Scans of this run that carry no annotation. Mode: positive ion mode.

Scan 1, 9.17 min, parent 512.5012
x 256.261 | ab 999; x 512.497 | ab 965; x 283.265 | ab 443
x 257.264 | ab 254; x 504.782 | ab 254; x 478.496 | ab 227
x 339.329 | ab 216; x 117.055 | ab 197; x 258.268 | ab 185
x 261.867 | ab 185; x 228.229 | ab 182; x 256.313 | ab 174
x 479.502 | ab 174; x 510.900 | ab 170; x 123.118 | ab 166
x 252.752 | ab 166; x 284.295 | ab 166; x 226.952 | ab 159

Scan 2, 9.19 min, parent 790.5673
x 184.073 | ab 999; x 787.602 | ab 204; x 788.600 | ab 137
x 249.116 | ab 101; x 728.512 | ab 98; x 730.463 | ab 96
x 605.517 | ab 92; x 651.536 | ab 92; x 400.264 | ab 88
x 719.477 | ab 88; x 284.916 | ab 87; x 295.935 | ab 87
x 604.522 | ab 85; x 185.079 | ab 83; x 660.517 | ab 82
x 450.237 | ab 80; x 449.368 | ab 78; x 649.775 | ab 78

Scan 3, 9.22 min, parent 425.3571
x 425.362 | ab 999; x 341.176 | ab 833; x 220.934 | ab 677
x 390.865 | ab 666; x 239.135 | ab 614; x 343.121 | ab 520
x 274.969 | ab 510; x 121.019 | ab 500; x 157.097 | ab 489
x 240.922 | ab 468; x 265.099 | ab 437; x 423.243 | ab 427
x 350.149 | ab 385; x 263.896 | ab 375; x 359.305 | ab 375
x 395.298 | ab 364; x 219.134 | ab 354; x 113.052 | ab 323

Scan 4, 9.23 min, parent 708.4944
x 184.074 | ab 999; x 164.006 | ab 844; x 708.495 | ab 628
x 349.268 | ab 587; x 665.441 | ab 520; x 545.493 | ab 412
x 565.469 | ab 412; x 666.458 | ab 412; x 625.409 | ab 398
x 131.081 | ab 385; x 195.138 | ab 371; x 244.051 | ab 364
x 677.416 | ab 358; x 146.003 | ab 351; x 155.090 | ab 351
x 119.086 | ab 344; x 285.191 | ab 344; x 223.144 | ab 337

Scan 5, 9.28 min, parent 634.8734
x 226.951 | ab 999; x 349.197 | ab 356; x 158.964 | ab 347
x 362.931 | ab 297; x 370.199 | ab 246; x 448.188 | ab 246
x 326.271 | ab 242; x 166.085 | ab 237; x 279.160 | ab 233
x 569.462 | ab 233; x 138.044 | ab 228; x 296.948 | ab 219
x 256.281 | ab 214; x 235.168 | ab 205; x 365.111 | ab 201
x 430.911 | ab 201; x 356.208 | ab 192; x 631.521 | ab 192

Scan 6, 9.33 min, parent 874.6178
x 226.949 | ab 999; x 184.069 | ab 814; x 874.622 | ab 803
x 438.176 | ab 587; x 787.594 | ab 515; x 240.916 | ab 505
x 872.602 | ab 484; x 555.429 | ab 453; x 786.523 | ab 453
x 810.573 | ab 453; x 133.102 | ab 443; x 872.743 | ab 443
x 340.051 | ab 433; x 606.537 | ab 433; x 442.312 | ab 422
x 591.795 | ab 422; x 185.066 | ab 412; x 372.130 | ab 412

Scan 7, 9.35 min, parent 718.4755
x 184.073 | ab 999; x 718.479 | ab 442; x 679.477 | ab 371
x 242.921 | ab 241; x 234.219 | ab 229; x 164.006 | ab 210
x 186.076 | ab 195; x 226.981 | ab 192; x 395.258 | ab 186
x 566.556 | ab 182; x 300.285 | ab 179; x 158.965 | ab 170
x 357.225 | ab 170; x 556.827 | ab 164; x 171.902 | ab 161
x 402.300 | ab 161; x 716.644 | ab 161; x 362.931 | ab 158

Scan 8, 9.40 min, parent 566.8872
x 226.949 | ab 999; x 158.962 | ab 609; x 565.368 | ab 199
x 196.117 | ab 190; x 167.876 | ab 161; x 267.117 | ab 161
x 210.216 | ab 146; x 55.031 | ab 144; x 184.072 | ab 141
x 203.142 | ab 141; x 283.267 | ab 138; x 316.200 | ab 138
x 453.110 | ab 138; x 254.282 | ab 135; x 312.321 | ab 135
x 100.134 | ab 132; x 123.120 | ab 132; x 133.106 | ab 132

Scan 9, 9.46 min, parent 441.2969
x 441.292 | ab 999; x 171.001 | ab 444; x 211.091 | ab 435
x 137.094 | ab 418; x 341.186 | ab 384; x 161.129 | ab 376
x 189.013 | ab 359; x 266.243 | ab 359; x 170.970 | ab 350
x 167.140 | ab 333; x 222.906 | ab 333; x 371.152 | ab 299
x 315.146 | ab 290; x 439.369 | ab 290; x 240.879 | ab 222
x 316.158 | ab 205; x 317.163 | ab 205; x 380.208 | ab 179

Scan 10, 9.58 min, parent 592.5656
x 592.566 | ab 999; x 336.325 | ab 495; x 283.262 | ab 449
x 284.267 | ab 234; x 354.334 | ab 121; x 337.330 | ab 99
x 164.923 | ab 54; x 312.347 | ab 52; x 438.893 | ab 51
x 511.462 | ab 51; x 517.729 | ab 50; x 135.013 | ab 49
x 282.952 | ab 49; x 269.097 | ab 48; x 289.226 | ab 46
x 298.929 | ab 46; x 590.580 | ab 45; x 283.079 | ab 44

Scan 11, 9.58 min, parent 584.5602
x 584.559 | ab 999; x 256.264 | ab 400; x 582.541 | ab 139
x 284.292 | ab 120; x 300.290 | ab 97; x 311.294 | ab 95
x 226.951 | ab 88; x 158.961 | ab 87; x 242.924 | ab 82
x 283.260 | ab 77; x 312.299 | ab 72; x 522.520 | ab 67
x 388.396 | ab 63; x 243.945 | ab 60; x 577.197 | ab 60
x 258.271 | ab 56; x 441.146 | ab 55; x 155.104 | ab 52

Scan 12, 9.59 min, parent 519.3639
x 407.238 | ab 999; x 519.361 | ab 781; x 517.374 | ab 204
x 351.188 | ab 193; x 341.002 | ab 179; x 117.063 | ab 169
x 300.979 | ab 165; x 119.058 | ab 158; x 154.098 | ab 155
x 254.878 | ab 155; x 278.260 | ab 155; x 516.280 | ab 151
x 106.916 | ab 148; x 517.455 | ab 148; x 179.068 | ab 144
x 165.048 | ab 141; x 283.266 | ab 141; x 362.857 | ab 141

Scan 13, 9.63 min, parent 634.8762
x 362.929 | ab 999; x 226.953 | ab 804; x 430.909 | ab 434
x 517.173 | ab 256; x 289.818 | ab 227; x 462.020 | ab 223
x 291.218 | ab 219; x 168.932 | ab 211; x 363.310 | ab 211
x 188.098 | ab 207; x 158.965 | ab 199; x 596.605 | ab 191
x 627.131 | ab 187; x 589.161 | ab 183; x 165.120 | ab 179
x 227.961 | ab 175; x 416.250 | ab 171; x 619.602 | ab 171

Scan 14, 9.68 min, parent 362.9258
x 158.962 | ab 999; x 226.975 | ab 500; x 127.041 | ab 444
x 239.172 | ab 444; x 280.255 | ab 373; x 151.886 | ab 357
x 96.080 | ab 341; x 129.071 | ab 341; x 145.098 | ab 341
x 179.178 | ab 333; x 119.084 | ab 325; x 117.067 | ab 293
x 209.142 | ab 293; x 361.211 | ab 293; x 122.091 | ab 278
x 182.107 | ab 278; x 226.947 | ab 270; x 253.081 | ab 270

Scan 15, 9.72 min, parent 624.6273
x 624.629 | ab 999; x 311.292 | ab 433; x 340.356 | ab 430
x 454.349 | ab 159; x 341.358 | ab 134; x 153.006 | ab 116
x 226.953 | ab 109; x 311.167 | ab 103; x 621.470 | ab 102
x 622.411 | ab 102; x 151.113 | ab 93; x 193.079 | ab 87
x 324.320 | ab 86; x 537.774 | ab 86; x 480.416 | ab 82
x 617.376 | ab 82; x 327.217 | ab 80; x 201.039 | ab 78

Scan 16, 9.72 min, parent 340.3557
x 340.356 | ab 999; x 109.095 | ab 168; x 323.121 | ab 147
x 116.104 | ab 144; x 135.002 | ab 144; x 240.173 | ab 141
x 228.228 | ab 138; x 153.132 | ab 132; x 112.086 | ab 129
x 130.113 | ab 126; x 285.295 | ab 126; x 296.308 | ab 114
x 172.082 | ab 111; x 172.171 | ab 111; x 200.188 | ab 96
x 287.938 | ab 90; x 318.021 | ab 69; x 256.258 | ab 54

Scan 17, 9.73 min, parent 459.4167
x 459.417 | ab 999; x 403.235 | ab 414; x 167.081 | ab 400
x 214.119 | ab 364; x 443.308 | ab 364; x 290.038 | ab 285
x 457.248 | ab 285; x 457.325 | ab 285; x 240.990 | ab 278
x 287.078 | ab 278; x 414.276 | ab 278; x 457.401 | ab 264
x 162.942 | ab 235; x 254.856 | ab 235; x 370.941 | ab 221
x 389.239 | ab 207; x 434.243 | ab 207; x 431.206 | ab 178

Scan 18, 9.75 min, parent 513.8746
x 513.869 | ab 999; x 243.942 | ab 239; x 379.200 | ab 218
x 45.962 | ab 186; x 158.960 | ab 183; x 362.937 | ab 183
x 75.997 | ab 179; x 174.940 | ab 172; x 158.980 | ab 162
x 469.321 | ab 162; x 117.069 | ab 158; x 289.188 | ab 158
x 441.317 | ab 155; x 510.846 | ab 155; x 226.954 | ab 148
x 242.930 | ab 148; x 321.878 | ab 148; x 215.115 | ab 144

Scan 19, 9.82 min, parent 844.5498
x 776.559 | ab 999; x 777.569 | ab 436; x 782.493 | ab 240
x 778.571 | ab 207; x 226.944 | ab 199; x 773.500 | ab 164
x 829.534 | ab 116; x 669.555 | ab 113; x 733.972 | ab 113
x 774.531 | ab 113; x 779.572 | ab 113; x 185.077 | ab 111
x 432.942 | ab 109; x 447.257 | ab 107; x 575.120 | ab 107
x 184.072 | ab 105; x 645.958 | ab 105; x 164.153 | ab 100

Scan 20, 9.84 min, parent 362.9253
x 158.964 | ab 999; x 361.267 | ab 668; x 90.978 | ab 620
x 226.953 | ab 593; x 361.239 | ab 413; x 249.107 | ab 379
x 361.185 | ab 365; x 56.029 | ab 358; x 133.098 | ab 324
x 257.250 | ab 317; x 233.117 | ab 303; x 345.180 | ab 303
x 184.067 | ab 269; x 305.217 | ab 262; x 346.242 | ab 262
x 114.893 | ab 248; x 239.098 | ab 248; x 277.260 | ab 234

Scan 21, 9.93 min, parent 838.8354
x 362.927 | ab 999; x 430.911 | ab 829; x 226.948 | ab 627
x 184.074 | ab 560; x 431.920 | ab 327; x 498.901 | ab 322
x 835.710 | ab 278; x 781.484 | ab 269; x 294.941 | ab 246
x 773.509 | ab 233; x 657.520 | ab 224; x 647.810 | ab 220
x 781.779 | ab 215; x 196.809 | ab 211; x 549.302 | ab 211
x 260.004 | ab 206; x 640.863 | ab 202; x 836.552 | ab 197

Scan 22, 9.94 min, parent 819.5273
x 819.522 | ab 999; x 184.074 | ab 751; x 226.950 | ab 635
x 817.559 | ab 596; x 562.347 | ab 480; x 219.797 | ab 441
x 816.590 | ab 441; x 379.181 | ab 403; x 683.123 | ab 380
x 146.985 | ab 364; x 213.157 | ab 364; x 380.320 | ab 364
x 299.204 | ab 356; x 435.417 | ab 356; x 324.105 | ab 349
x 611.495 | ab 349; x 95.047 | ab 341; x 271.212 | ab 341

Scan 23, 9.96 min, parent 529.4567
x 529.460 | ab 999; x 527.443 | ab 346; x 513.375 | ab 290
x 158.957 | ab 235; x 307.142 | ab 209; x 417.257 | ab 209
x 284.255 | ab 188; x 527.391 | ab 188; x 136.051 | ab 179
x 219.195 | ab 179; x 265.109 | ab 179; x 498.332 | ab 179
x 526.574 | ab 179; x 223.126 | ab 175; x 340.048 | ab 171
x 375.244 | ab 171; x 247.093 | ab 166; x 248.166 | ab 166

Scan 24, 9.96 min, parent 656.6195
x 656.618 | ab 999; x 119.085 | ab 298; x 586.470 | ab 238
x 645.969 | ab 181; x 249.883 | ab 178; x 441.338 | ab 171
x 473.315 | ab 171; x 85.982 | ab 164; x 158.961 | ab 161
x 375.291 | ab 158; x 200.949 | ab 148; x 315.199 | ab 148
x 338.341 | ab 148; x 294.940 | ab 144; x 594.575 | ab 144
x 404.313 | ab 141; x 405.330 | ab 141; x 321.165 | ab 137

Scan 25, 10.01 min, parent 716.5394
x 184.074 | ab 999; x 226.950 | ab 481; x 714.544 | ab 474
x 377.274 | ab 379; x 362.939 | ab 365; x 610.315 | ab 357
x 159.078 | ab 350; x 199.008 | ab 350; x 294.935 | ab 350
x 375.037 | ab 343; x 643.666 | ab 343; x 713.598 | ab 343
x 290.252 | ab 335; x 308.147 | ab 335; x 714.436 | ab 335
x 655.477 | ab 321; x 363.180 | ab 314; x 577.498 | ab 314

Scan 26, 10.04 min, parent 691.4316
x 689.434 | ab 999; x 226.951 | ab 792; x 631.391 | ab 707
x 689.555 | ab 659; x 311.259 | ab 594; x 691.424 | ab 556
x 216.919 | ab 547; x 303.188 | ab 537; x 688.475 | ab 537
x 211.146 | ab 509; x 375.341 | ab 509; x 217.198 | ab 471
x 305.127 | ab 471; x 309.135 | ab 471; x 450.254 | ab 471
x 627.582 | ab 471; x 227.146 | ab 462; x 313.184 | ab 452

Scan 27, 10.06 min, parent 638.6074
x 638.604 | ab 999; x 226.951 | ab 501; x 294.933 | ab 468
x 158.962 | ab 243; x 283.266 | ab 219; x 144.074 | ab 206
x 309.223 | ab 176; x 221.140 | ab 173; x 227.965 | ab 170
x 265.264 | ab 164; x 174.838 | ab 161; x 362.929 | ab 152
x 216.916 | ab 146; x 635.589 | ab 146; x 487.825 | ab 140
x 161.015 | ab 137; x 363.308 | ab 137; x 153.095 | ab 134

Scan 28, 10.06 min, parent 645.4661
x 643.545 | ab 999; x 391.307 | ab 904; x 109.101 | ab 666
x 380.866 | ab 654; x 557.546 | ab 654; x 191.171 | ab 630
x 349.205 | ab 630; x 642.498 | ab 630; x 154.002 | ab 618
x 643.379 | ab 618; x 173.017 | ab 606; x 309.132 | ab 606
x 330.199 | ab 595; x 445.304 | ab 595; x 281.181 | ab 571
x 558.490 | ab 559; x 334.168 | ab 547; x 352.293 | ab 535

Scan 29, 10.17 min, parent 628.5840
x 311.294 | ab 999; x 283.260 | ab 552; x 571.501 | ab 517
x 628.587 | ab 398; x 284.262 | ab 348; x 157.100 | ab 313
x 413.297 | ab 293; x 625.632 | ab 268; x 240.275 | ab 244
x 354.907 | ab 244; x 284.332 | ab 239; x 292.265 | ab 239
x 163.072 | ab 234; x 474.324 | ab 234; x 611.608 | ab 229
x 339.341 | ab 224; x 626.937 | ab 224; x 220.109 | ab 219

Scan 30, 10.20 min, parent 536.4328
x 256.256 | ab 999; x 171.118 | ab 747; x 284.288 | ab 681
x 243.206 | ab 598; x 499.385 | ab 560; x 300.055 | ab 551
x 161.132 | ab 523; x 405.358 | ab 514; x 365.195 | ab 495
x 220.227 | ab 476; x 311.294 | ab 476; x 183.110 | ab 467
x 176.155 | ab 458; x 533.654 | ab 458; x 149.132 | ab 448
x 499.217 | ab 448; x 345.165 | ab 439; x 143.085 | ab 430

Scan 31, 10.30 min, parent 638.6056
x 638.605 | ab 999; x 226.951 | ab 942; x 225.080 | ab 320
x 570.481 | ab 301; x 467.849 | ab 248; x 338.336 | ab 233
x 184.850 | ab 214; x 227.947 | ab 206; x 339.355 | ab 195
x 252.885 | ab 191; x 216.919 | ab 187; x 253.066 | ab 183
x 283.259 | ab 183; x 608.351 | ab 183; x 319.147 | ab 179
x 571.468 | ab 179; x 107.966 | ab 175; x 386.239 | ab 175

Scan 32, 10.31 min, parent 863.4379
x 863.435 | ab 999; x 861.551 | ab 450; x 799.595 | ab 308
x 362.926 | ab 263; x 429.251 | ab 254; x 184.072 | ab 245
x 458.224 | ab 227; x 797.518 | ab 219; x 285.302 | ab 214
x 420.208 | ab 214; x 693.298 | ab 205; x 729.464 | ab 205
x 331.133 | ab 201; x 343.088 | ab 201; x 456.917 | ab 201
x 592.450 | ab 201; x 860.676 | ab 196; x 263.092 | ab 192

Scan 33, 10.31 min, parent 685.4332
x 685.427 | ab 999; x 683.503 | ab 987; x 311.255 | ab 635
x 682.630 | ab 635; x 683.546 | ab 529; x 325.276 | ab 353
x 283.260 | ab 329; x 683.625 | ab 317; x 124.082 | ab 300
x 285.302 | ab 294; x 323.089 | ab 294; x 297.134 | ab 282
x 447.267 | ab 282; x 213.116 | ab 276; x 312.254 | ab 276
x 553.450 | ab 276; x 137.134 | ab 270; x 501.454 | ab 270

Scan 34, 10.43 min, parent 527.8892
x 527.894 | ab 999; x 525.443 | ab 849; x 525.291 | ab 557
x 283.258 | ab 486; x 161.134 | ab 469; x 420.889 | ab 469
x 343.276 | ab 460; x 158.964 | ab 451; x 259.113 | ab 442
x 320.224 | ab 433; x 299.270 | ab 416; x 411.229 | ab 416
x 243.936 | ab 398; x 315.007 | ab 398; x 417.200 | ab 389
x 425.307 | ab 380; x 254.939 | ab 371; x 135.053 | ab 362

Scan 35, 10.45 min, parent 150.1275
x 134.095 | ab 999; x 135.101 | ab 966; x 132.081 | ab 737
x 133.074 | ab 696; x 150.124 | ab 655; x 92.123 | ab 434
x 121.078 | ab 401; x 87.948 | ab 377; x 106.062 | ab 311
x 119.064 | ab 279; x 135.127 | ab 279; x 136.105 | ab 262

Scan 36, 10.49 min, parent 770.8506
x 226.950 | ab 999; x 430.919 | ab 603; x 362.927 | ab 400
x 158.965 | ab 278; x 635.466 | ab 143; x 291.748 | ab 137
x 387.327 | ab 123; x 202.217 | ab 121; x 768.536 | ab 118
x 498.902 | ab 116; x 351.219 | ab 112; x 184.089 | ab 107
x 367.907 | ab 107; x 461.230 | ab 105; x 737.436 | ab 98
x 363.938 | ab 96; x 364.948 | ab 96; x 413.205 | ab 96

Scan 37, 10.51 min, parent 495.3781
x 158.963 | ab 999; x 226.950 | ab 577; x 495.384 | ab 352
x 159.915 | ab 254; x 159.123 | ab 246; x 196.067 | ab 242
x 239.134 | ab 225; x 138.142 | ab 221; x 240.145 | ab 213
x 226.994 | ab 209; x 361.234 | ab 192; x 199.137 | ab 176
x 206.102 | ab 176; x 291.161 | ab 176; x 385.263 | ab 172
x 275.131 | ab 168; x 428.209 | ab 168; x 253.189 | ab 160

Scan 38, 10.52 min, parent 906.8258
x 498.904 | ab 999; x 430.913 | ab 770; x 566.883 | ab 467
x 362.926 | ab 333; x 226.950 | ab 313; x 635.888 | ab 268
x 903.630 | ab 268; x 576.428 | ab 263; x 106.953 | ab 259
x 294.943 | ab 259; x 643.595 | ab 253; x 770.859 | ab 253
x 197.985 | ab 244; x 363.931 | ab 229; x 429.168 | ab 224
x 283.017 | ab 219; x 634.894 | ab 219; x 702.846 | ab 219

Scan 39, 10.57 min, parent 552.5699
x 268.299 | ab 999; x 311.293 | ab 675; x 550.624 | ab 530
x 286.307 | ab 508; x 552.571 | ab 504; x 269.301 | ab 408
x 287.318 | ab 276; x 481.307 | ab 267; x 140.957 | ab 228
x 277.137 | ab 228; x 424.185 | ab 228; x 250.229 | ab 223
x 283.280 | ab 219; x 312.041 | ab 219; x 435.255 | ab 219
x 195.102 | ab 215; x 216.922 | ab 210; x 490.500 | ab 210

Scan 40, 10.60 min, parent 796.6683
x 796.664 | ab 999; x 226.950 | ab 819; x 184.072 | ab 702
x 117.093 | ab 648; x 348.176 | ab 638; x 362.940 | ab 553
x 639.510 | ab 553; x 165.087 | ab 542; x 616.547 | ab 521
x 793.514 | ab 510; x 385.907 | ab 500; x 472.969 | ab 500
x 591.385 | ab 489; x 542.322 | ab 478; x 739.512 | ab 478
x 242.196 | ab 468; x 490.448 | ab 468; x 528.498 | ab 468

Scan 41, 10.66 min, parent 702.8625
x 226.951 | ab 999; x 645.367 | ab 908; x 646.370 | ab 278
x 362.928 | ab 227; x 294.941 | ab 139; x 647.375 | ab 111
x 373.190 | ab 108; x 700.653 | ab 99; x 155.179 | ab 96
x 633.494 | ab 94; x 645.444 | ab 85; x 363.941 | ab 84
x 646.446 | ab 79; x 518.106 | ab 77; x 641.478 | ab 77
x 430.918 | ab 74; x 700.433 | ab 73; x 101.939 | ab 71

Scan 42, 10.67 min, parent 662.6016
x 662.605 | ab 999; x 391.302 | ab 301; x 659.605 | ab 283
x 157.098 | ab 198; x 205.155 | ab 191; x 295.124 | ab 191
x 126.945 | ab 176; x 267.182 | ab 176; x 251.903 | ab 173
x 299.253 | ab 173; x 356.352 | ab 173; x 633.443 | ab 173
x 382.329 | ab 169; x 215.139 | ab 165; x 659.548 | ab 154
x 529.412 | ab 147; x 659.297 | ab 147; x 312.326 | ab 143

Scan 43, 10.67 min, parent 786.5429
x 729.478 | ab 999; x 727.471 | ab 978; x 783.497 | ab 817
x 610.566 | ab 741; x 786.534 | ab 741; x 226.945 | ab 730
x 783.560 | ab 709; x 406.388 | ab 698; x 158.988 | ab 612
x 405.298 | ab 612; x 447.902 | ab 601; x 589.461 | ab 591
x 784.548 | ab 580; x 321.243 | ab 569; x 167.915 | ab 559
x 184.066 | ab 559; x 379.915 | ab 559; x 210.119 | ab 537

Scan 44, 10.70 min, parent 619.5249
x 619.527 | ab 999; x 336.324 | ab 83; x 617.532 | ab 58
x 305.169 | ab 44; x 417.388 | ab 41; x 162.945 | ab 40
x 247.134 | ab 39; x 538.125 | ab 39; x 197.071 | ab 38
x 251.114 | ab 37; x 135.004 | ab 36; x 518.568 | ab 35
x 325.213 | ab 33; x 545.672 | ab 33; x 617.413 | ab 33
x 365.344 | ab 33; x 431.343 | ab 33; x 205.084 | ab 32

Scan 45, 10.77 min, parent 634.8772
x 226.951 | ab 999; x 311.298 | ab 285; x 362.921 | ab 235
x 501.468 | ab 159; x 158.968 | ab 157; x 503.341 | ab 126
x 632.576 | ab 122; x 209.117 | ab 111; x 312.319 | ab 111
x 150.095 | ab 107; x 358.288 | ab 107; x 631.568 | ab 105
x 363.138 | ab 103; x 407.304 | ab 101; x 251.098 | ab 99
x 465.327 | ab 99; x 628.188 | ab 99; x 245.118 | ab 95

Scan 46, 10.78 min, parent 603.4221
x 535.434 | ab 999; x 536.434 | ab 970; x 600.536 | ab 445
x 282.283 | ab 434; x 601.224 | ab 377; x 109.097 | ab 354
x 275.085 | ab 337; x 601.545 | ab 337; x 447.368 | ab 308
x 601.481 | ab 303; x 229.123 | ab 291; x 249.107 | ab 268
x 188.795 | ab 263; x 236.094 | ab 263; x 387.268 | ab 263
x 249.211 | ab 257; x 583.350 | ab 257; x 273.172 | ab 251

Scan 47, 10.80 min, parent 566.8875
x 226.950 | ab 999; x 311.296 | ab 160; x 312.293 | ab 133
x 284.293 | ab 119; x 312.323 | ab 108; x 158.964 | ab 99
x 285.298 | ab 92; x 283.266 | ab 90; x 227.954 | ab 81
x 379.170 | ab 81; x 183.056 | ab 65; x 207.114 | ab 65
x 498.608 | ab 65; x 564.595 | ab 65; x 69.972 | ab 60
x 159.968 | ab 56; x 480.705 | ab 56; x 564.467 | ab 56

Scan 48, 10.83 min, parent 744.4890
x 184.074 | ab 999; x 164.010 | ab 905; x 603.465 | ab 731
x 701.456 | ab 622; x 619.513 | ab 514; x 675.498 | ab 434
x 123.043 | ab 384; x 376.317 | ab 362; x 158.960 | ab 355
x 253.135 | ab 355; x 620.520 | ab 355; x 465.366 | ab 348
x 741.574 | ab 348; x 401.954 | ab 340; x 498.888 | ab 340
x 741.484 | ab 340; x 304.690 | ab 333; x 564.524 | ab 333

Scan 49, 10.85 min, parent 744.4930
x 184.074 | ab 999; x 744.492 | ab 923; x 702.456 | ab 785
x 701.446 | ab 723; x 619.520 | ab 613; x 603.456 | ab 538
x 294.962 | ab 413; x 600.542 | ab 407; x 705.496 | ab 407
x 399.270 | ab 400; x 741.615 | ab 393; x 135.007 | ab 379
x 417.278 | ab 372; x 601.554 | ab 372; x 139.072 | ab 351
x 207.131 | ab 351; x 560.302 | ab 344; x 612.475 | ab 344

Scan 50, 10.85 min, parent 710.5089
x 164.009 | ab 999; x 669.471 | ab 423; x 667.463 | ab 378
x 406.051 | ab 352; x 439.168 | ab 333; x 250.270 | ab 327
x 710.517 | ab 314; x 571.516 | ab 307; x 145.998 | ab 295
x 501.459 | ab 288; x 677.510 | ab 288; x 120.966 | ab 282
x 279.094 | ab 282; x 515.519 | ab 282; x 391.314 | ab 275
x 412.841 | ab 275; x 707.611 | ab 275; x 449.313 | ab 269

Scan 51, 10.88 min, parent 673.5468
x 673.551 | ab 999; x 671.586 | ab 267; x 671.664 | ab 247
x 671.547 | ab 215; x 232.120 | ab 199; x 95.092 | ab 189
x 125.094 | ab 179; x 181.086 | ab 176; x 600.523 | ab 176
x 50.975 | ab 172; x 611.323 | ab 172; x 381.171 | ab 169
x 312.281 | ab 163; x 535.423 | ab 163; x 284.265 | ab 153
x 544.437 | ab 153; x 305.186 | ab 150; x 666.656 | ab 146

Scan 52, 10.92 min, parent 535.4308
x 535.428 | ab 999; x 533.371 | ab 636; x 225.112 | ab 575
x 323.160 | ab 555; x 479.327 | ab 545; x 533.548 | ab 535
x 533.481 | ab 515; x 461.379 | ab 464; x 117.087 | ab 444
x 279.177 | ab 444; x 135.120 | ab 434; x 226.957 | ab 434
x 445.300 | ab 434; x 227.953 | ab 424; x 189.090 | ab 414
x 285.239 | ab 414; x 153.050 | ab 404; x 305.127 | ab 404

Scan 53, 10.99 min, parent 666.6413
x 598.516 | ab 999; x 599.516 | ab 626; x 666.645 | ab 576
x 382.369 | ab 437; x 226.949 | ab 427; x 311.301 | ab 370
x 663.480 | ab 245; x 571.786 | ab 238; x 317.284 | ab 210
x 664.501 | ab 203; x 236.234 | ab 181; x 382.410 | ab 178
x 587.526 | ab 178; x 466.829 | ab 174; x 142.938 | ab 171
x 407.154 | ab 164; x 575.578 | ab 164; x 393.236 | ab 160

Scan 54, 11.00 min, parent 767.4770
x 226.951 | ab 999; x 362.926 | ab 599; x 184.074 | ab 390
x 430.914 | ab 284; x 767.480 | ab 225; x 294.932 | ab 170
x 286.001 | ab 167; x 363.931 | ab 167; x 765.621 | ab 156
x 415.999 | ab 130; x 186.081 | ab 127; x 391.274 | ab 127
x 765.528 | ab 127; x 246.212 | ab 122; x 580.503 | ab 122
x 369.086 | ab 117; x 387.287 | ab 117; x 498.910 | ab 114

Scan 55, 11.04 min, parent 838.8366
x 430.913 | ab 999; x 226.952 | ab 991; x 362.927 | ab 773
x 498.898 | ab 420; x 566.889 | ab 329; x 158.963 | ab 272
x 767.480 | ab 250; x 294.938 | ab 240; x 431.922 | ab 232
x 634.884 | ab 137; x 635.127 | ab 137; x 225.988 | ab 135
x 388.162 | ab 135; x 133.105 | ab 132; x 566.932 | ab 132
x 567.880 | ab 129; x 617.504 | ab 129; x 767.575 | ab 129

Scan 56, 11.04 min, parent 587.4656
x 311.292 | ab 999; x 587.462 | ab 500; x 283.263 | ab 328
x 337.267 | ab 276; x 312.296 | ab 247; x 226.945 | ab 164
x 584.441 | ab 135; x 523.376 | ab 129; x 585.564 | ab 129
x 244.935 | ab 118; x 110.032 | ab 108; x 137.062 | ab 108
x 307.219 | ab 108; x 301.297 | ab 106; x 267.274 | ab 100
x 181.226 | ab 97; x 282.294 | ab 97; x 343.221 | ab 97

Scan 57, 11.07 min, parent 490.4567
x 220.933 | ab 999; x 135.000 | ab 615; x 375.249 | ab 419
x 216.922 | ab 307; x 488.303 | ab 307; x 263.115 | ab 300
x 487.400 | ab 300; x 294.315 | ab 286; x 429.210 | ab 286
x 226.955 | ab 280; x 319.204 | ab 272; x 338.382 | ab 272
x 363.070 | ab 272; x 165.087 | ab 265; x 357.201 | ab 259
x 431.355 | ab 259; x 132.981 | ab 251; x 359.286 | ab 251

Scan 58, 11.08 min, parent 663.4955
x 663.494 | ab 999; x 338.352 | ab 288; x 598.523 | ab 253
x 311.288 | ab 239; x 356.349 | ab 232; x 181.127 | ab 177
x 226.947 | ab 173; x 321.229 | ab 160; x 598.176 | ab 156
x 660.032 | ab 156; x 136.060 | ab 153; x 158.964 | ab 142
x 285.188 | ab 142; x 395.215 | ab 142; x 661.465 | ab 142
x 437.212 | ab 139; x 123.040 | ab 135; x 362.964 | ab 135

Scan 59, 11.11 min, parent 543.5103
x 543.509 | ab 999; x 135.000 | ab 434; x 256.264 | ab 295
x 540.556 | ab 273; x 312.299 | ab 266; x 311.293 | ab 255
x 540.416 | ab 211; x 305.172 | ab 204; x 200.943 | ab 193
x 88.044 | ab 190; x 132.985 | ab 190; x 333.177 | ab 179
x 540.366 | ab 179; x 541.495 | ab 175; x 202.882 | ab 171
x 514.048 | ab 168; x 538.295 | ab 168; x 165.087 | ab 160

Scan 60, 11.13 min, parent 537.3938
x 537.389 | ab 999; x 256.264 | ab 582; x 284.294 | ab 562
x 534.473 | ab 457; x 535.503 | ab 410; x 265.131 | ab 397
x 280.098 | ab 390; x 471.996 | ab 357; x 311.291 | ab 351
x 393.213 | ab 331; x 535.424 | ab 331; x 140.070 | ab 324
x 534.330 | ab 311; x 208.117 | ab 304; x 297.041 | ab 298
x 283.273 | ab 271; x 322.164 | ab 265; x 436.954 | ab 265

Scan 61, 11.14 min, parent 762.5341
x 184.071 | ab 999; x 352.901 | ab 675; x 760.518 | ab 666
x 762.536 | ab 629; x 623.500 | ab 564; x 420.885 | ab 546
x 719.506 | ab 527; x 498.270 | ab 500; x 692.530 | ab 500
x 211.080 | ab 462; x 704.498 | ab 462; x 625.476 | ab 453
x 145.997 | ab 444; x 298.916 | ab 444; x 717.482 | ab 426
x 216.924 | ab 407; x 362.922 | ab 407; x 226.955 | ab 398

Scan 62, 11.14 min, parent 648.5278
x 226.952 | ab 999; x 156.094 | ab 607; x 243.941 | ab 569
x 139.001 | ab 485; x 393.311 | ab 467; x 551.345 | ab 457
x 139.018 | ab 448; x 183.113 | ab 439; x 317.185 | ab 439
x 501.842 | ab 439; x 645.596 | ab 439; x 91.053 | ab 429
x 161.134 | ab 429; x 534.835 | ab 420; x 574.539 | ab 411
x 355.845 | ab 401; x 415.273 | ab 401; x 262.048 | ab 392

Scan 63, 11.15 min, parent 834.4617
x 766.480 | ab 999; x 362.925 | ab 834; x 430.914 | ab 789
x 226.951 | ab 554; x 173.077 | ab 526; x 184.069 | ab 456
x 768.482 | ab 449; x 566.892 | ab 414; x 831.558 | ab 260
x 498.900 | ab 224; x 174.085 | ab 221; x 301.076 | ab 207
x 346.290 | ab 179; x 566.486 | ab 179; x 830.549 | ab 179
x 324.170 | ab 165; x 170.988 | ab 161; x 243.030 | ab 161

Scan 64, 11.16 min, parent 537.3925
x 537.391 | ab 999; x 535.507 | ab 867; x 256.263 | ab 573
x 331.752 | ab 514; x 226.959 | ab 375; x 200.964 | ab 367
x 259.167 | ab 330; x 291.157 | ab 323; x 500.266 | ab 316
x 204.984 | ab 287; x 475.256 | ab 287; x 312.299 | ab 279
x 353.896 | ab 279; x 453.370 | ab 279; x 284.293 | ab 264
x 311.332 | ab 264; x 501.294 | ab 264; x 339.172 | ab 250

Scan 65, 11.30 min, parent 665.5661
x 663.605 | ab 999; x 665.576 | ab 809; x 226.954 | ab 749
x 311.297 | ab 719; x 430.908 | ab 649; x 382.361 | ab 609
x 137.017 | ab 599; x 606.831 | ab 589; x 662.594 | ab 589
x 158.965 | ab 579; x 322.242 | ab 559; x 351.229 | ab 549
x 551.338 | ab 549; x 148.055 | ab 500; x 495.276 | ab 500
x 90.975 | ab 490; x 109.101 | ab 490; x 393.319 | ab 470

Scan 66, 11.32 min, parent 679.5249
x 679.528 | ab 999; x 612.547 | ab 361; x 270.975 | ab 315
x 226.948 | ab 282; x 677.516 | ab 265; x 371.275 | ab 249
x 552.331 | ab 249; x 539.666 | ab 216; x 242.924 | ab 211
x 390.979 | ab 207; x 613.370 | ab 207; x 652.033 | ab 207
x 226.173 | ab 191; x 677.555 | ab 191; x 324.248 | ab 187
x 434.885 | ab 187; x 673.926 | ab 187; x 173.117 | ab 182

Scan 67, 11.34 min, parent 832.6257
x 832.629 | ab 999; x 766.479 | ab 959; x 767.479 | ab 653
x 430.911 | ab 240; x 379.921 | ab 229; x 430.987 | ab 206
x 146.994 | ab 203; x 382.379 | ab 199; x 830.700 | ab 181
x 210.130 | ab 177; x 760.635 | ab 177; x 762.529 | ab 170
x 359.259 | ab 166; x 437.182 | ab 166; x 184.078 | ab 162
x 424.377 | ab 162; x 829.764 | ab 162; x 420.888 | ab 159

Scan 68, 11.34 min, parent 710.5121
x 710.503 | ab 999; x 667.467 | ab 980; x 164.010 | ab 598
x 120.964 | ab 484; x 708.473 | ab 439; x 663.452 | ab 426
x 439.154 | ab 356; x 414.216 | ab 350; x 527.222 | ab 344
x 569.507 | ab 331; x 454.259 | ab 318; x 588.506 | ab 318
x 646.560 | ab 318; x 253.116 | ab 305; x 337.274 | ab 305
x 406.957 | ab 299; x 226.962 | ab 293; x 640.525 | ab 293

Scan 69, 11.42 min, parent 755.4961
x 620.531 | ab 999; x 619.527 | ab 894; x 753.756 | ab 684
x 158.960 | ab 524; x 687.427 | ab 403; x 359.264 | ab 375
x 691.491 | ab 370; x 226.950 | ab 359; x 259.834 | ab 353
x 360.262 | ab 353; x 201.166 | ab 342; x 753.651 | ab 309
x 184.066 | ab 304; x 752.676 | ab 287; x 491.162 | ab 270
x 319.236 | ab 248; x 312.323 | ab 243; x 361.274 | ab 243

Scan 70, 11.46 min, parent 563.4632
x 226.950 | ab 999; x 158.964 | ab 479; x 563.465 | ab 224
x 561.413 | ab 148; x 555.136 | ab 112; x 357.157 | ab 96
x 561.380 | ab 96; x 222.883 | ab 93; x 119.928 | ab 90
x 392.244 | ab 88; x 534.795 | ab 88; x 135.118 | ab 84
x 447.322 | ab 83; x 383.224 | ab 81; x 422.892 | ab 81
x 315.131 | ab 79; x 151.081 | ab 77; x 524.314 | ab 77

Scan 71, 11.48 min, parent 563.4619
x 226.950 | ab 999; x 563.459 | ab 268; x 158.963 | ab 262
x 310.347 | ab 104; x 561.453 | ab 97; x 195.102 | ab 93
x 192.224 | ab 86; x 320.264 | ab 86; x 118.967 | ab 84
x 174.184 | ab 84; x 516.857 | ab 84; x 420.225 | ab 82
x 361.216 | ab 78; x 72.028 | ab 74; x 213.221 | ab 74
x 303.233 | ab 74; x 334.151 | ab 74; x 188.096 | ab 71

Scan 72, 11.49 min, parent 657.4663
x 589.478 | ab 999; x 590.484 | ab 228; x 655.603 | ab 151
x 655.565 | ab 146; x 591.481 | ab 135; x 328.240 | ab 132
x 627.441 | ab 128; x 121.063 | ab 125; x 591.422 | ab 125
x 655.671 | ab 118; x 311.321 | ab 116; x 253.107 | ab 112
x 182.089 | ab 107; x 158.964 | ab 105; x 560.354 | ab 105
x 599.549 | ab 105; x 655.926 | ab 105; x 174.896 | ab 102

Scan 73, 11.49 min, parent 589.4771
x 589.482 | ab 999; x 587.443 | ab 344; x 274.249 | ab 280
x 447.347 | ab 280; x 587.498 | ab 257; x 297.264 | ab 252
x 418.388 | ab 247; x 257.224 | ab 243; x 305.162 | ab 243
x 515.303 | ab 234; x 174.132 | ab 220; x 131.086 | ab 202
x 258.235 | ab 202; x 301.052 | ab 202; x 475.313 | ab 202
x 478.323 | ab 202; x 275.227 | ab 197; x 298.339 | ab 197

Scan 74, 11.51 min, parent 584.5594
x 226.952 | ab 999; x 581.353 | ab 532; x 197.113 | ab 483
x 559.276 | ab 443; x 158.958 | ab 419; x 582.303 | ab 419
x 183.011 | ab 411; x 106.904 | ab 403; x 283.313 | ab 403
x 539.228 | ab 395; x 174.942 | ab 387; x 525.293 | ab 387
x 311.293 | ab 379; x 283.263 | ab 370; x 243.932 | ab 346
x 582.370 | ab 338; x 582.816 | ab 338; x 582.855 | ab 338

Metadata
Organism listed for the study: Bryozoan and Tunicates
MS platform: maXis
Preparation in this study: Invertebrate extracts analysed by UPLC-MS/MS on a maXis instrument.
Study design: Extracts of bryozoan and tunicate invertebrates from a reef were profiled by UPLC-MS/MS for molecular networking.
Sample: material: invertebrate extract (bryozoan or tunicate); method: UPLC-MS/MS, maXis
Title: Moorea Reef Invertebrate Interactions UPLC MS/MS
